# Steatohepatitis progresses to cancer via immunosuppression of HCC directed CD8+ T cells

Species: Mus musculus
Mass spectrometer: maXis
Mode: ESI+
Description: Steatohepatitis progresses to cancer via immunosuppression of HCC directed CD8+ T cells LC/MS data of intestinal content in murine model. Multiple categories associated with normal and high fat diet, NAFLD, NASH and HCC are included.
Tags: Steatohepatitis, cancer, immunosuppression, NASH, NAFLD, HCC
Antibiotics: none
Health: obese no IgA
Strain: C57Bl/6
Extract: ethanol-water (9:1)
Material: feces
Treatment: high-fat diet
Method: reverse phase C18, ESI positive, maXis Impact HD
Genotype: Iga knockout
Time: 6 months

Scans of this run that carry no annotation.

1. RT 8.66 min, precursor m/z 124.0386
84.958   46
115.960   51
124.039   999

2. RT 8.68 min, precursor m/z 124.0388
123.053   79
123.092   111
123.960   22
124.038   999
124.085   589

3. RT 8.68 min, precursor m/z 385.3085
81.074   671
127.035   524
133.101   622
173.135   655
189.169   999
208.218   557
214.086   606
215.180   688
255.162   540
263.147   557
275.199   606
332.259   737
347.186   589
383.329   884

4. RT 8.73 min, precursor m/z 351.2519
184.069   37
223.053   49
224.055   25
261.225   30
264.260   27
265.280   27
293.181   27
312.196   46
343.290   40
348.267   36
348.744   65
349.248   185
349.745   37
351.252   999

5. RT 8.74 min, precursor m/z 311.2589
81.066   69
95.084   142
97.099   69
111.066   53
125.132   83
177.165   72
185.162   61
247.241   95
265.257   52
267.091   84
280.153   55
292.264   105
309.101   76
311.260   999

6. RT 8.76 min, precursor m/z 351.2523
85.063   27
101.017   28
121.100   33
184.075   78
230.131   51
264.269   104
311.190   44
329.207   53
332.236   31
344.287   33
348.751   87
349.198   49
349.254   148
351.251   999

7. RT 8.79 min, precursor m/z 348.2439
112.029   215
121.034   64
131.005   88
149.011   70
191.030   86
223.051   239
224.055   74
230.136   144
232.151   68
293.177   106
311.191   359
312.193   126
329.215   108
348.244   999

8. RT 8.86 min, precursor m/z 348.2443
83.084   60
131.002   55
135.118   66
149.012   124
167.021   41
219.213   84
223.050   48
230.140   65
237.226   166
293.177   80
311.191   390
311.258   65
329.204   88
348.245   999

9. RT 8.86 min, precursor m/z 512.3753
112.029   40
142.028   57
223.052   66
230.139   168
293.181   85
311.191   258
312.193   46
329.203   95
348.245   999
348.747   542
349.248   56
367.217   42
510.395   40
512.380   172

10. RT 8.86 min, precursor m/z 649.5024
285.240   22
321.241   999
322.244   201
323.246   24
351.249   103
352.258   24
646.352   61
646.424   20
647.386   31
647.484   28

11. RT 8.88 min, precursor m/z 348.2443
81.067   55
112.026   73
121.101   53
131.001   155
193.121   66
219.214   75
223.052   113
237.220   132
293.180   151
311.191   393
311.257   88
312.190   68
329.202   213
348.243   999

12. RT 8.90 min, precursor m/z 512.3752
83.087   39
112.029   31
131.004   29
230.132   93
293.181   63
311.191   198
312.202   49
329.202   86
348.244   999
348.747   413
349.242   68
349.745   32
368.754   31
512.376   191

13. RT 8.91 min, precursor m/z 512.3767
131.001   67
149.011   70
223.051   52
230.136   145
293.180   166
311.190   350
311.259   41
329.203   99
341.305   180
348.243   999
348.746   447
349.248   75
385.225   86
512.375   119

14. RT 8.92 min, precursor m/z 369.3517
95.083   100
119.080   95
147.118   84
161.135   89
175.143   77
223.051   155
230.133   100
311.188   258
329.208   111
348.245   999
348.745   385
349.248   138
349.753   112
369.355   572

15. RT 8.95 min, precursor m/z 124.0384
99.948   31
124.040   999

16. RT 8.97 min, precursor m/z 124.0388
113.963   106
122.056   37
124.039   999

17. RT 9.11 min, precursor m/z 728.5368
131.002   29
184.074   27
197.120   28
243.144   60
337.207   69
374.260   497
374.761   241
375.264   59
377.267   999
378.271   165
548.406   27
551.398   328
551.900   249
552.399   104

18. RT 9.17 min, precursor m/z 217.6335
81.067   98
97.099   28
107.085   72
113.093   31
121.099   66
123.115   60
125.096   44
130.999   234
148.988   40
149.014   367
167.022   187
189.163   30
197.120   951
206.125   999

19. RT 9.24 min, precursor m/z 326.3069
79.051   67
81.068   140
109.100   54
115.069   54
121.107   63
181.157   71
233.212   58
251.227   75
282.290   90
307.699   58
308.263   65
309.250   56
310.282   125
326.309   999

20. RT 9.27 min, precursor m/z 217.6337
81.069   49
95.085   65
97.098   31
109.101   37
112.991   25
131.002   197
149.012   200
167.022   141
175.981   25
197.121   999
198.122   52
206.126   820
207.128   25
215.132   30

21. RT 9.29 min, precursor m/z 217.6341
81.068   27
95.083   59
107.085   43
112.994   41
119.000   25
123.119   29
131.002   271
137.130   32
149.012   211
163.146   26
167.025   81
197.120   999
206.126   794
215.135   28

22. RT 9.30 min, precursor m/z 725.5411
184.075   159
319.198   105
337.203   170
371.270   96
374.260   999
374.763   370
375.269   103
377.267   743
548.409   144
548.909   148
551.399   460
551.901   353
552.403   78
725.551   87

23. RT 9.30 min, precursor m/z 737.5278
184.074   611
263.237   239
377.265   383
378.267   999
379.273   822
380.281   444
382.247   611
383.252   349
383.747   253
480.286   316
498.288   223
559.384   244
560.386   225
560.885   260

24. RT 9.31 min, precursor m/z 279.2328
109.097   126
123.152   129
132.089   91
137.105   75
145.097   72
149.019   72
163.119   70
181.120   86
195.140   70
238.120   91
245.132   72
261.220   97
277.267   94
279.236   999

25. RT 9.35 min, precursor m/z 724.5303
184.074   881
337.205   285
361.273   999
364.262   410
365.266   296
371.274   319
484.281   315
542.491   304
548.911   486
551.407   311
583.504   334
585.533   414
721.580   429
724.537   813

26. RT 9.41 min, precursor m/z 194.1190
107.044   98
109.061   110
127.056   94
135.011   121
135.045   94
151.103   121
152.080   51
154.096   110
155.017   102
162.068   98
165.101   90
194.119   999

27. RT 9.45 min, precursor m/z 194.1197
77.039   466
96.082   349
125.968   433
131.004   416
131.047   433
135.042   999
135.100   533
170.976   316
176.086   566
177.110   366
185.046   416

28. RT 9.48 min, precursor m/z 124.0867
83.865   85
124.086   999

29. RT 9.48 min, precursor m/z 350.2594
97.100   32
112.027   162
116.062   24
131.001   56
149.013   87
223.051   122
231.145   96
239.238   28
264.276   63
295.197   94
313.202   98
327.757   51
331.221   127
350.260   999

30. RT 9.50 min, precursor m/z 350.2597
112.027   440
121.035   94
131.003   138
149.012   106
184.073   37
223.050   221
231.146   253
295.195   81
313.206   224
313.278   109
314.275   38
331.217   194
332.216   36
350.259   999

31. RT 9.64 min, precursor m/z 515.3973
112.027   40
131.001   32
142.028   49
223.051   117
231.145   117
313.207   185
331.217   158
350.260   999
350.761   343
351.261   83
387.243   89
405.254   34
513.353   89
515.397   228

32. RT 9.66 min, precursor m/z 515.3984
131.002   70
231.144   257
240.150   54
295.194   97
313.208   70
331.217   193
350.259   999
350.762   536
351.261   91
351.767   49
387.243   166
405.251   56
513.358   116
515.398   187

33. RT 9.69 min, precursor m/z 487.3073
95.083   92
135.117   120
181.090   95
197.082   999
198.082   92
205.086   93
219.107   65
237.116   155
263.129   131
291.228   88
469.301   126
484.275   62
485.355   68
487.310   599

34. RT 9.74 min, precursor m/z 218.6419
81.066   92
83.082   79
131.000   495
135.118   92
148.980   92
149.012   666
149.134   208
150.015   113
151.015   79
156.045   101
167.024   373
207.132   999
212.248   79
217.101   159

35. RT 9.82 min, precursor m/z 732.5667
184.074   27
244.153   24
339.222   20
376.275   122
376.777   48
379.283   999
380.286   176
554.421   70
554.923   51

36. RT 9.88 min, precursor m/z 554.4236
131.001   29
149.013   25
207.133   38
244.153   104
321.212   64
339.221   188
340.224   37
357.230   48
376.275   999
376.778   438
377.278   120
395.251   21
396.794   25
554.422   224

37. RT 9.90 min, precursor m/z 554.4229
131.000   47
207.134   49
223.052   48
244.152   168
321.210   101
339.222   277
339.292   48
340.228   53
357.231   69
376.275   999
376.777   562
377.279   107
378.274   59
554.421   222

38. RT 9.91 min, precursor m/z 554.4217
131.002   79
207.133   24
223.050   56
244.152   142
321.212   118
339.223   248
340.227   55
357.232   60
376.275   999
376.777   465
377.281   96
377.783   33
395.250   33
554.419   198

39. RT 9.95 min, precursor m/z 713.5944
121.104   78
135.115   66
184.073   347
247.242   183
248.245   56
265.254   470
266.258   89
283.262   53
339.290   632
340.294   65
357.300   999
358.305   205
359.304   43
575.504   57

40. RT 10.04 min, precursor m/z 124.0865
123.054   70
123.068   57
123.092   191
123.964   41
124.038   999
124.088   731

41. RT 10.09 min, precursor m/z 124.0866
123.092   106
124.039   999
124.086   777

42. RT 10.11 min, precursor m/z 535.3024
120.090   38
173.149   25
179.108   36
233.227   25
240.126   25
283.245   33
361.208   29
386.340   27
480.555   30
520.444   38
527.377   28
532.488   32
533.376   34
535.302   999

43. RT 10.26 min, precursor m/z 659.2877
189.161   11
217.116   13
337.028   22
340.290   12
363.218   21
559.472   14
582.233   14
639.308   32
655.519   13
656.482   24
656.538   34
657.439   15
657.544   103
659.288   999

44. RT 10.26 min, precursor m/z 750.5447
118.089   160
149.134   175
184.075   999
361.275   417
364.262   370
387.290   814
388.292   210
478.335   192
571.478   303
609.531   249
611.548   338
612.541   274
748.533   197
750.537   782

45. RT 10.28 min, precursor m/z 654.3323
239.049   34
260.991   31
337.026   345
338.027   32
393.087   190
394.088   39
469.129   34
525.175   115
581.242   600
582.249   176
583.256   59
637.305   999
638.305   305
639.315   78

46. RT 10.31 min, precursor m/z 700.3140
125.000   22
184.074   522
637.303   32
638.309   28
659.287   999
660.293   388
661.294   59

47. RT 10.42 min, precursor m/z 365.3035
130.995   27
140.974   43
161.132   47
168.988   27
169.030   34
201.024   29
205.195   24
297.073   28
307.262   24
331.192   27
347.264   25
363.195   45
363.288   108
365.305   999

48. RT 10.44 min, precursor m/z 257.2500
125.072   48
130.012   118
130.997   86
131.104   107
133.085   73
139.109   90
173.152   97
174.116   90
196.148   69
201.192   62
239.153   93
240.147   59
257.248   999

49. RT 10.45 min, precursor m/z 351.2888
95.086   174
97.098   100
133.100   103
139.041   93
152.149   100
184.074   392
191.076   162
234.190   75
264.278   118
291.151   90
299.193   100
309.184   100
343.283   75
351.290   999

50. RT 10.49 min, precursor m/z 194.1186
84.958   57
90.948   39
110.094   53
135.045   296
136.047   62
150.051   62
161.078   53
194.119   999

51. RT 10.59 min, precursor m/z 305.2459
93.068   48
123.080   46
123.117   55
131.086   42
133.098   44
149.093   81
149.131   64
154.945   70
155.850   59
169.121   59
179.181   72
206.918   57
269.139   66
305.247   999

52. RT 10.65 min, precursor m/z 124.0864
108.051   42
116.957   37
124.087   999

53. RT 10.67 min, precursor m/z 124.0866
80.048   43
124.087   999

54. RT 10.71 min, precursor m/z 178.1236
119.042   151
178.124   999

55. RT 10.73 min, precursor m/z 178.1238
119.048   132
121.065   107
122.059   66
138.978   82
178.120   999

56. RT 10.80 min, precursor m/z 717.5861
86.095   44
125.000   45
184.074   999
185.078   89
186.077   30
410.767   21
478.330   20
575.498   48
714.572   22
715.474   26
715.538   26
715.591   36
717.589   360

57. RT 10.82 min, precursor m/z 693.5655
184.073   129
353.266   44
514.352   32
537.899   40
551.507   72
552.501   36
598.893   40
690.384   33
690.491   47
690.551   62
691.397   49
691.460   46
691.536   48
693.568   999

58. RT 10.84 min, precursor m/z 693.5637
119.087   34
184.077   90
206.141   32
301.217   33
313.199   33
313.267   36
549.502   41
551.503   129
552.510   46
690.454   31
690.563   50
691.410   31
691.503   90
693.564   999

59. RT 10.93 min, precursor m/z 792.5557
124.998   59
184.074   999
185.077   95
217.083   37
266.283   37
467.517   38
651.534   631
652.543   352
653.549   65
733.484   38
789.568   55
789.604   39
790.581   218
792.559   607

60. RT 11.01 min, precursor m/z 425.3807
109.100   169
123.107   166
124.998   187
133.101   228
135.116   280
147.118   311
149.136   287
159.120   290
175.147   190
201.164   162
231.211   221
297.258   280
407.367   353
425.381   999

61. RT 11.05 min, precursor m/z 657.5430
125.134   33
149.131   47
299.261   49
328.260   27
359.158   28
360.251   32
381.251   31
470.419   27
654.519   65
655.376   45
655.409   55
655.454   77
655.525   468
657.544   999

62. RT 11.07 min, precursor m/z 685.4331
144.073   54
239.239   63
277.012   69
313.278   129
422.272   56
556.376   50
583.275   56
666.633   56
682.479   76
682.542   164
682.661   81
683.483   106
683.555   315
685.434   999

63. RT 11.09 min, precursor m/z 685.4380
184.075   50
198.087   45
217.129   42
313.274   57
373.398   46
383.172   43
400.257   47
401.261   45
669.524   45
682.497   74
682.534   80
683.524   131
683.559   93
685.438   999

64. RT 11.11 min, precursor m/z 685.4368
290.021   38
313.276   66
345.184   41
356.276   49
439.266   46
476.842   42
525.360   43
573.520   41
681.534   59
682.541   138
683.436   65
683.465   61
683.553   189
685.430   999

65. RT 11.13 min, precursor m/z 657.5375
149.091   38
197.993   41
263.168   63
299.260   64
364.269   59
378.277   56
594.300   42
621.407   55
637.518   42
654.452   70
654.521   194
655.527   805
655.602   50
657.544   999

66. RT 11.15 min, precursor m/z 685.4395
120.963   33
184.075   87
251.202   37
313.271   62
331.292   71
335.258   44
422.303   38
681.541   49
682.553   58
682.610   42
682.683   50
683.462   63
683.567   187
685.433   999

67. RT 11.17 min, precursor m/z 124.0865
106.071   32
124.086   999

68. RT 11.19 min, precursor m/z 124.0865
115.965   36
124.087   999

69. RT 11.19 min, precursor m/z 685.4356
123.118   38
184.075   38
299.264   63
313.278   52
355.261   34
356.264   42
496.274   29
547.476   29
682.516   36
682.614   28
683.318   39
683.529   70
683.565   123
685.436   999

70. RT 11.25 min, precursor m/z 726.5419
125.000   49
146.981   47
184.074   999
361.275   36
363.293   81
364.265   27
585.528   45
586.527   35
685.435   464
686.371   29
686.440   207
687.444   31
724.523   32
726.542   83

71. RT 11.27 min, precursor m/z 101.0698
98.004   34
101.069   999

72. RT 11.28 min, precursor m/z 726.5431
124.999   44
146.979   104
184.074   999
337.277   50
339.291   44
361.282   44
363.292   79
585.532   47
586.534   41
685.435   501
686.437   210
687.449   60
724.526   84
726.544   127

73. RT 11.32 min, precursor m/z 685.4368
184.072   35
285.124   20
312.276   16
440.210   20
527.485   17
552.356   18
682.446   21
682.508   26
682.572   46
682.635   22
683.445   27
683.486   47
683.552   94
685.437   999

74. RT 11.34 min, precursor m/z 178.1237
84.062   111
119.047   96
132.082   54
137.093   69
178.124   999

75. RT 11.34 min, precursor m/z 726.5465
124.999   61
146.981   72
184.074   999
266.285   40
361.270   35
363.290   107
364.267   38
523.477   40
585.525   81
685.437   485
686.438   313
687.445   76
724.527   89
726.539   201

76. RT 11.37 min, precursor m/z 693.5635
95.084   16
147.121   30
184.072   41
277.223   21
355.262   19
551.501   86
554.514   42
690.450   19
690.530   40
690.575   23
691.400   26
691.521   69
691.578   30
693.562   999

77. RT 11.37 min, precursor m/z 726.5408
86.095   41
146.981   47
184.074   999
337.275   38
339.291   37
361.277   37
363.292   57
585.527   79
669.446   33
685.434   608
686.438   262
687.442   59
724.526   67
726.544   91

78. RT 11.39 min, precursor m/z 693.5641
115.036   24
125.000   16
184.077   45
350.270   18
353.274   28
356.270   17
551.508   104
552.504   27
689.581   25
690.506   19
690.569   35
691.476   23
691.533   31
693.566   999

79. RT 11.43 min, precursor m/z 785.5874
124.999   33
146.982   36
184.074   999
185.077   60
598.495   41
722.480   24
781.556   104
782.569   341
783.572   142
785.591   57

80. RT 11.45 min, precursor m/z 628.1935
223.061   230
225.046   363
281.052   150
285.013   252
299.064   235
341.023   113
355.071   919
356.069   197
361.029   114
371.101   999
372.099   205
373.099   244
429.092   161
445.123   268

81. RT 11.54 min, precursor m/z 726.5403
124.999   26
146.982   25
184.074   585
339.289   26
363.291   87
364.263   45
364.296   32
585.518   40
669.444   29
685.436   999
686.439   491
687.445   99
724.520   43
726.538   151

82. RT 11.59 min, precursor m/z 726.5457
125.000   41
184.075   492
363.291   130
364.261   95
364.295   26
523.475   20
585.532   36
685.437   999
686.442   393
687.440   67
724.528   39
726.546   105

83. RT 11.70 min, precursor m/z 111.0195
88.004   778
88.996   188
93.895   72
97.008   999
98.009   342
100.014   121
101.010   287
106.011   110
106.857   138
111.019   127

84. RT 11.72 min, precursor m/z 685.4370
184.074   11
265.251   6
312.204   6
313.272   7
383.140   6
495.274   6
552.328   6
609.393   7
665.457   13
681.532   9
682.544   15
682.619   7
683.553   17
685.435   999

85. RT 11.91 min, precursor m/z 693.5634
184.074   427
239.244   43
355.281   26
535.530   32
549.524   25
551.453   35
551.510   420
552.469   25
552.522   154
553.546   67
690.537   171
691.462   29
691.555   128
693.565   999

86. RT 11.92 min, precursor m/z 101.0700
88.002   75
98.007   82
101.069   999

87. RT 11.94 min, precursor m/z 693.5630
125.002   31
184.075   432
239.240   31
353.282   25
550.522   30
551.507   464
552.506   137
553.543   68
554.530   26
576.444   30
690.563   104
691.497   52
691.545   135
693.565   999

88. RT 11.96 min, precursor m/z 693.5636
184.074   451
239.234   30
308.301   33
313.277   32
337.204   34
551.503   421
552.508   195
553.546   74
601.519   42
690.536   137
690.583   50
691.510   39
691.571   72
693.564   999

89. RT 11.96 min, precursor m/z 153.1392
110.069   74
153.139   999

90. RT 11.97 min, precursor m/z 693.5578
95.083   27
125.004   21
184.073   296
239.244   42
308.336   21
551.504   282
552.520   127
553.516   66
689.568   31
690.548   127
691.450   22
691.513   45
691.543   64
693.564   999

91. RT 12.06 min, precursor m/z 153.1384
110.068   39
115.965   61
122.072   84
125.108   77
153.140   999
